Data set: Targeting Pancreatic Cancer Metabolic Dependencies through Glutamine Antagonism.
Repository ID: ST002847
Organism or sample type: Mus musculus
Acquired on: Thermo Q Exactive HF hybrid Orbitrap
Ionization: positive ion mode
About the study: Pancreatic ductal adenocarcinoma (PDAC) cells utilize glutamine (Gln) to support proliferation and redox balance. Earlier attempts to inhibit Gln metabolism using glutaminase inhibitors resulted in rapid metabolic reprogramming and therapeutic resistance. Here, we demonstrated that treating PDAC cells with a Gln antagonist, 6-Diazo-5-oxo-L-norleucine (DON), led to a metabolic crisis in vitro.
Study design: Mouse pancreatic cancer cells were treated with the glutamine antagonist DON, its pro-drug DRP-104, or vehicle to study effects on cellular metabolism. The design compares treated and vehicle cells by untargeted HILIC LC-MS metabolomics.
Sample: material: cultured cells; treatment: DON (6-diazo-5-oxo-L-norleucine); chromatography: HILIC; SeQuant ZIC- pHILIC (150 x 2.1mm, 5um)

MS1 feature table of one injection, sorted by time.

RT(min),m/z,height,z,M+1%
12.57,234.025,5.7e4,-,-
12.57,166.086,3.5e4,-,-
12.57,222.029,3.0e4,-,-
12.60,184.118,1.6e5,-,-
12.60,122.020,1.1e5,-,-
12.60,282.034,9.3e4,-,-
12.60,121.998,8.1e4,-,-
12.60,78.104,7.9e4,-,-
12.60,114.066,6.8e4,-,-
12.60,103.026,6.5e4,-,-
12.60,122.043,6.0e4,-,-
12.60,171.138,4.1e4,-,-
12.60,213.122,4.0e4,-,-
12.60,70.066,3.8e4,-,-
12.60,125.107,3.4e4,-,-
12.62,450.017,6.7e4,-,-
12.62,149.031,4.4e4,-,-
12.64,214.014,7.1e4,-,-
12.64,324.058,4.9e4,-,-
12.64,620.098,4.3e4,-,-
12.64,218.021,4.2e4,-,-
12.64,639.121,3.4e4,-,-
12.66,100.022,1.0e5,-,-
12.66,519.177,5.3e4,-,-
12.69,78.104,6.6e4,-,-
12.69,376.052,6.2e4,-,-
12.71,184.119,1.2e5,-,-
12.73,176.961,1.6e5,-,-
12.73,140.011,1.4e5,-,-
12.73,212.151,1.2e5,-,-
12.73,212.208,3.1e4,-,-
12.73,404.074,3.0e4,-,-
12.75,171.005,1.8e5,-,-
12.75,270.964,1.1e5,-,-
12.75,248.982,1.1e5,-,-
12.75,74.061,8.9e4,-,-
12.75,384.966,5.3e4,-,-
12.75,142.086,3.9e4,-,-
12.75,210.998,3.8e4,-,-
12.77,235.092,2.0e5,1,8
12.77,184.029,1.2e5,-,-
12.77,442.184,6.6e4,-,-
12.77,164.930,3.1e4,-,-
12.77,292.945,3.0e4,-,-
12.79,275.171,4.4e4,-,-
12.79,212.828,3.8e4,-,-
12.79,121.994,3.3e4,-,-
12.79,241.155,3.1e4,-,-
12.81,191.066,2.1e5,-,-
12.81,282.118,1.7e5,-,-
12.81,304.099,1.4e5,-,-
12.81,347.166,6.7e4,-,-
12.81,401.059,5.0e4,-,-
12.83,212.040,7.6e4,-,-
12.86,213.048,1.4e5,-,-
12.88,227.063,1.0e5,-,-
12.88,568.183,8.0e4,-,-
12.88,488.072,3.2e4,-,-
12.90,330.072,2.2e5,1,11
12.90,730.235,8.4e4,1,28
12.90,262.150,7.1e4,-,-
12.90,160.181,3.1e4,-,-
12.93,262.103,1.7e5,-,-
12.93,231.026,8.1e4,-,-
12.93,330.985,5.5e4,-,-
12.95,88.076,1.2e5,-,-
12.95,289.161,3.0e4,-,-
12.97,106.087,1.6e5,-,-
12.97,78.102,3.9e4,-,-
12.99,128.954,1.7e5,-,-
13.01,274.990,1.2e5,-,-
13.01,445.163,7.7e4,1,13
13.01,284.085,4.6e4,-,-
13.01,554.167,3.8e4,-,-
13.01,405.198,3.3e4,-,-
13.01,464.095,3.0e4,-,-
13.04,235.080,1.8e5,-,-
13.06,236.072,8.9e4,-,-
13.06,279.686,6.3e4,2,39
13.06,261.155,5.1e4,-,-
13.06,234.144,5.0e4,-,-
13.06,204.134,3.1e4,-,-
13.08,293.083,1.8e5,1,8
13.08,213.015,3.9e4,-,-
13.08,198.124,3.5e4,-,-
13.10,241.031,6.9e4,-,-
13.10,78.090,4.4e4,-,-
13.12,532.186,6.1e4,-,-
13.15,379.036,1.6e5,1,12
13.15,319.160,8.6e4,-,-
13.15,245.038,5.1e4,-,-
13.17,691.121,1.2e5,1,21
13.17,373.028,1.2e5,-,-
13.17,338.075,8.2e4,-,-
13.17,568.142,8.0e4,-,-
13.17,519.178,5.4e4,-,-
13.17,217.082,4.8e4,-,-
13.17,713.102,4.7e4,-,-
13.17,248.087,4.4e4,-,-
13.17,324.058,3.9e4,-,-
